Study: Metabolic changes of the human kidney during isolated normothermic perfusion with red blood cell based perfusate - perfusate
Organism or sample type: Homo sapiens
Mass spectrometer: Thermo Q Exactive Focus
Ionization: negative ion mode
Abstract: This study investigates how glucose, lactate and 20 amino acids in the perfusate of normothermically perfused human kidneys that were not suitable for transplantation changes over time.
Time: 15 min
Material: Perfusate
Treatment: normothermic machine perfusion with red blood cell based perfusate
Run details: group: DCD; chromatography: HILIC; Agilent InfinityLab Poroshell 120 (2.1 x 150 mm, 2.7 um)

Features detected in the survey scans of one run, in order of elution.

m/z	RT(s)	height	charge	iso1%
695.310	74	2.4e5	1	37
368.081	74	4.6e4	-	-
241.976	74	5.4e4	-	-
238.077	75	2.8e5	2	24
431.087	75	2.6e5	-	-
91.022	75	9.9e4	-	-
371.120	75	7.5e4	-	-
241.144	75	7.4e4	-	-
226.830	75	3.2e4	-	-
179.056	76	4.6e4	-	-
224.803	76	3.2e4	-	-
233.154	77	1.4e5	-	-
161.986	77	1.4e5	-	-
239.092	77	7.8e4	-	-
257.939	77	7.4e4	-	-
357.068	77	6.8e4	-	-
388.155	77	4.6e4	-	-
276.931	77	4.2e4	-	-
96.986	78	7.8e4	-	-
433.066	78	3.6e4	-	-
91.022	78	2.6e5	-	-
221.104	78	2.3e5	-	-
367.212	78	7.0e4	-	-
239.024	78	4.6e4	-	-
453.158	78	4.5e4	-	-
253.075	78	4.4e4	-	-
376.073	78	3.5e4	-	-
246.008	79	3.2e4	-	-
360.047	79	3.2e4	-	-
299.080	80	2.2e5	-	-
161.097	80	1.8e5	1	12
169.834	80	1.4e5	-	-
193.123	80	1.3e5	-	-
300.080	80	3.3e4	-	-
152.986	81	4.5e4	-	-
141.011	81	1.8e5	1	10
207.139	81	8.5e4	-	-
378.053	81	4.6e4	-	-
144.111	81	3.3e4	-	-
182.988	82	4.2e4	-	-
